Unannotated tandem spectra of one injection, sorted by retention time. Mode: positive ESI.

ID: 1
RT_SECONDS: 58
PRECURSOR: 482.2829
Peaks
195.037 100
482.288 49
426.110 15
426.128 11
425.123 9
314.119 8
429.337 5
397.180 5
116.967 5
116.972 4
152.996 4

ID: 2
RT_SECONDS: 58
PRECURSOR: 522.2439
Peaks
449.150 100
505.223 47
393.088 36
522.241 26
337.023 15
385.164 9
260.991 9
105.069 7

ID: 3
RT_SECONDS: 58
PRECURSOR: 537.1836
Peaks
195.036 100
537.191 14
116.968 14
481.176 8
281.049 6

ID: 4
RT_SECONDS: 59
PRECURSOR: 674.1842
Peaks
614.160 100
674.182 76
559.140 38
441.988 23
618.000 11
560.155 11
570.166 8
498.146 6
632.172 6
636.019 6

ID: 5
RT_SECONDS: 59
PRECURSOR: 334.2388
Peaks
232.982 100
293.003 92
334.240 48
148.888 32
146.874 31
98.061 16
311.013 10
299.201 9
152.070 8
233.004 6
317.240 5
98.080 4

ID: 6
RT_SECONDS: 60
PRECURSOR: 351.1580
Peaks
277.087 100
193.063 80
351.160 37
231.083 24
259.080 22
165.073 21
233.058 19
133.026 19
177.072 12
149.048 8

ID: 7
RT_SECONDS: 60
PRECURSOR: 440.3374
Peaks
440.335 100
339.223 15
355.117 14
423.326 12
311.117 6
89.061 6
423.350 4
133.087 4
180.978 4
399.217 4
357.237 4
321.206 3
195.036 3
253.194 2

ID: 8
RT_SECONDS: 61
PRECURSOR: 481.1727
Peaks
481.172 100
425.111 59
195.043 22
313.120 8
369.055 5
227.046 4
181.026 4
165.031 4
374.999 3
464.158 3

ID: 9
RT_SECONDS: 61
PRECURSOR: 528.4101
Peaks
528.407 100
511.381 29
133.085 26
195.035 21
468.202 20
427.015 11
184.073 10
116.968 7
468.078 7
371.224 6
89.063 6
511.397 6
104.110 5
469.178 5

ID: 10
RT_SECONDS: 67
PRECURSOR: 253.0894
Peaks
195.036 100
116.968 76
59.064 43
253.090 9
134.979 5

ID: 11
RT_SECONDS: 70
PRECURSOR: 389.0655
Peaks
195.036 100
116.968 34
371.054 16
134.978 5
389.066 5

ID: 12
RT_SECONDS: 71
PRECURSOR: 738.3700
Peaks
544.339 100
184.072 30
738.366 20

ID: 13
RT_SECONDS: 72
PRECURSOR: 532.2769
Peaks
532.274 100
473.208 26
104.114 10
293.174 5
162.945 4
195.033 1

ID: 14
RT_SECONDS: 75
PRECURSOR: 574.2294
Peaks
574.234 100
368.065 21
176.010 18
204.041 13
184.074 12
274.089 4
135.019 3
323.184 3
203.006 3
290.078 3
353.189 3
83.052 3
304.094 3
147.023 3

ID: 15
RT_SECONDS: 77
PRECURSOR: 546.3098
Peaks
184.073 100
528.335 58
185.077 41
186.078 26
104.108 25
105.112 9
125.000 7
544.620 7
86.098 4

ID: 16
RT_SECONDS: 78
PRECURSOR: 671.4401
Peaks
671.437 100
104.109 18
630.200 11
653.310 6
574.302 5
184.073 4
580.221 2
343.195 2
185.073 2
636.285 2
612.246 2
566.318 2
186.077 1
611.290 1

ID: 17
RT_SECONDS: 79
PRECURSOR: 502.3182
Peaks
361.273 100
484.280 44
330.279 14
443.248 10
269.228 7
203.177 7
500.702 7
441.240 5
287.235 5
129.055 4

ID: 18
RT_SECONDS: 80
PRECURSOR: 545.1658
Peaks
184.073 100
526.330 28
527.333 25
104.108 19
185.076 16
125.000 7
86.099 6
166.063 4

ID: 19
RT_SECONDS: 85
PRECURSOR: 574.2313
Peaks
574.235 100
368.066 21
176.011 14
204.042 10
184.073 4
135.021 4
274.083 3
304.093 3
222.052 3
353.182 2
228.043 2
204.057 1
290.088 1
196.030 1

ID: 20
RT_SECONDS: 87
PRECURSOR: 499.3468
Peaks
499.349 100
184.073 39
186.077 31
185.077 28
187.082 8
481.339 5
497.778 4
124.999 2
186.097 2

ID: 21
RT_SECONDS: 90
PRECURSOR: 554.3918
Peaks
496.341 100
184.073 42
554.394 10
478.331 5

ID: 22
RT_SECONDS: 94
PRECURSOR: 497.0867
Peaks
184.073 100
478.331 42
104.108 22
479.334 19
125.000 11
185.076 8
86.098 7
313.274 7

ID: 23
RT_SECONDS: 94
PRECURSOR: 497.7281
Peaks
184.074 100
479.333 41
185.076 32
104.108 24
125.000 11
105.112 7
314.277 7
86.098 6
495.771 6

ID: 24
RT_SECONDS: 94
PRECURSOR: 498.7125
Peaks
184.074 100
480.336 52
185.077 48
186.078 36
104.108 25
125.000 13
105.111 10
86.098 7
315.282 6
496.774 6

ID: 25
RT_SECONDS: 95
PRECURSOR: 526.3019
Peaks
526.305 100
478.254 13
104.108 11
203.009 10
262.079 8
524.641 8
475.209 4
264.892 4
419.184 3
146.982 3
136.929 2
86.095 2
60.084 2
474.751 1

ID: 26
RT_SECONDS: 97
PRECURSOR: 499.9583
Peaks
481.343 100
184.075 52
186.078 23
497.343 17
104.108 9
86.102 7

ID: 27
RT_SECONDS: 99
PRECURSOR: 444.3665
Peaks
444.369 100
85.028 4
145.054 2
107.085 1

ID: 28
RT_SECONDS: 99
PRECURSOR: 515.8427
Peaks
104.108 100
478.331 56
479.337 56
486.281 42
162.946 25
514.183 21
313.276 21
431.192 17
184.074 15
260.922 15
432.197 14
316.952 13
479.264 13
419.253 12

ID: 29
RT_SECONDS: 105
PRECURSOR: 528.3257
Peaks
528.322 100
469.289 64
104.108 24
339.290 11
498.782 7
504.341 7
184.073 6
457.206 6
510.294 5
478.323 5
387.286 4
321.210 4
313.277 4
161.018 4

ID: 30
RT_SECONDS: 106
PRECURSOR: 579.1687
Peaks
579.166 100
549.154 46
117.012 12
184.072 6
279.113 5
523.113 5
572.371 4
522.359 4
223.049 3
271.204 3
223.067 2

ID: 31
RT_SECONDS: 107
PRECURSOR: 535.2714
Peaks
535.273 100
184.073 57
59.063 31
339.291 10
104.108 5
327.287 5
505.782 5
258.109 4
59.085 4
504.337 4
504.364 4
475.198 4
124.999 4
166.059 4

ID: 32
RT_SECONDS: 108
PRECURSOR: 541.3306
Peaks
541.330 100
504.342 12
104.108 10
511.790 5
539.635 3
339.293 3
321.206 3
457.203 2
184.074 2
500.198 2
445.199 2
441.208 2
504.278 2
501.228 2

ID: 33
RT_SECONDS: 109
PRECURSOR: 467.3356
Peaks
389.306 100
279.141 94
179.106 60
467.341 49
193.080 47
351.259 42
154.032 42
143.085 40
59.071 35
449.297 24
85.105 21
315.235 20
277.194 19
57.085 9

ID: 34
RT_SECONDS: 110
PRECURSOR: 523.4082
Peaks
184.074 100
505.347 44
185.076 29
104.108 23
125.000 7
105.112 6
340.293 5
521.700 4

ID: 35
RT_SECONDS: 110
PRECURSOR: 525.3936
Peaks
184.075 100
185.076 66
507.350 36
186.078 34
104.107 26
523.702 19
507.376 18
523.367 14
59.067 8
166.070 7
187.082 6
125.001 6
105.114 5
163.017 5

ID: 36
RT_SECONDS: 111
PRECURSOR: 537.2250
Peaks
537.223 100
343.195 42
477.183 17
232.982 10
492.239 3
250.999 2
436.177 2
148.890 2
281.061 2
319.201 2

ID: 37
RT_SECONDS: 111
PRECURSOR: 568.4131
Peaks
510.355 100
184.073 31
568.410 11
492.350 4

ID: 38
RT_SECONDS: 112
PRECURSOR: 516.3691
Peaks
516.363 100
457.288 36
327.292 9
460.165 7
413.262 5
475.201 4
333.297 3
161.019 3
195.034 3
264.064 2
86.099 2
458.260 2
104.112 2
319.220 2

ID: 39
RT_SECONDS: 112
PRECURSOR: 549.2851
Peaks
549.284 100
59.064 23
184.073 6
435.171 3
531.363 2
185.076 2
104.108 1
229.003 1
490.247 1
547.549 1

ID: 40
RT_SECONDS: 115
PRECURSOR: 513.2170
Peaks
457.152 100
513.221 73
184.074 23
232.981 11
319.197 11
125.000 4

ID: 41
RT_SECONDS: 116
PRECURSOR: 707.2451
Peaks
457.151 100
707.247 99
513.214 58
427.011 43
217.018 9
445.021 6
324.906 5

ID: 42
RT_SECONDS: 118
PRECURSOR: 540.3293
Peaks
540.322 100
482.364 71
104.108 23
184.073 10
203.008 8
262.081 6
482.404 6
523.108 5
532.334 4
492.284 3

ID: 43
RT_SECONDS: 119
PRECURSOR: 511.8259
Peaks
184.073 100
493.350 57
185.077 34
104.108 21
125.001 12
86.098 9
105.110 8
509.757 7
328.293 5

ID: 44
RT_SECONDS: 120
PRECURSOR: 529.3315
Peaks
529.329 100
492.345 13
104.109 10
499.794 8
327.290 6
489.227 5
445.202 5
492.274 5
240.103 3
433.260 2
527.663 2
309.212 2
433.203 2
445.226 2

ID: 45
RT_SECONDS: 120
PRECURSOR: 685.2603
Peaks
195.036 100
685.266 52
510.360 7
491.241 6
195.057 6
184.077 5

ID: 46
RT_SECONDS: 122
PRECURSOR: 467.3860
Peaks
467.384 100
59.064 49
116.968 9
259.012 8
195.031 8
59.075 7
450.354 6
431.197 6
432.353 4
213.065 3
59.089 3

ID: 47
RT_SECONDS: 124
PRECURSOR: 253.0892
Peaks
195.036 100
116.968 80
59.064 43
134.979 8
253.090 6

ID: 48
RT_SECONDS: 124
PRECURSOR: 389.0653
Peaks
195.036 100
116.968 31
371.055 19
389.064 5

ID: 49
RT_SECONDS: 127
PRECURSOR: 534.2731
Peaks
433.153 100
534.275 68
377.092 15
244.997 9
489.209 6
475.280 6

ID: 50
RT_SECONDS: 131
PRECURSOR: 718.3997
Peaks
524.371 100
184.073 33
718.402 21

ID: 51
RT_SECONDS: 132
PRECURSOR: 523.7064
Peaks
184.073 100
506.363 16
505.348 9
125.001 5

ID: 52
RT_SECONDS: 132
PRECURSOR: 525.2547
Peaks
184.073 100
185.076 24
507.365 8
125.000 6

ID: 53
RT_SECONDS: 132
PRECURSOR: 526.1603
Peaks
184.073 100
185.076 37
186.081 10
125.001 9
507.372 8
508.368 7

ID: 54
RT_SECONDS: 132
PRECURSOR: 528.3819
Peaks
528.383 100
186.078 38
184.074 31
185.077 25
187.078 12
510.377 5
469.273 5
188.083 3
185.095 3
127.007 3
427.015 2

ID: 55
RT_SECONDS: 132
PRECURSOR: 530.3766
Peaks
530.378 100
471.305 33
489.225 18
341.306 17
347.319 6
232.983 6
285.278 2
528.709 2
86.097 1

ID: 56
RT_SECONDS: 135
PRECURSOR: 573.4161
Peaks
573.418 100
543.345 18
453.183 12
195.036 8
487.281 5
546.353 4
513.208 4
555.447 2
554.339 2
341.304 2
547.359 2
513.317 2
514.295 2
439.360 2

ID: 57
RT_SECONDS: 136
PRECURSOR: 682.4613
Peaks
682.459 100
554.337 95
546.354 76
622.340 49
487.279 27
562.317 18
104.107 16
506.289 10
605.212 10
146.982 8
447.221 8
262.081 7
341.305 6
459.225 5

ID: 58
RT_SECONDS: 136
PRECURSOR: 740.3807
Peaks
546.353 100
487.280 19
740.386 15

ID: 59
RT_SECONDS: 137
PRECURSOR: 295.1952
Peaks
295.195 100
195.037 12
237.083 10
116.968 8
237.106 2
253.169 1
101.108 1
225.115 1
223.095 1
56.967 1
71.954 1
152.986 1
139.080 1
134.981 1

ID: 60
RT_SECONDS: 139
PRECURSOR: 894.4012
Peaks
797.048 100
547.349 21
506.272 16
488.292 16
184.071 12
104.106 11
104.111 10
547.338 8
546.384 8
546.443 8
818.579 5

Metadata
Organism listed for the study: Homo sapiens/Rattus norvegicus
Method: QTOF positive mode
Data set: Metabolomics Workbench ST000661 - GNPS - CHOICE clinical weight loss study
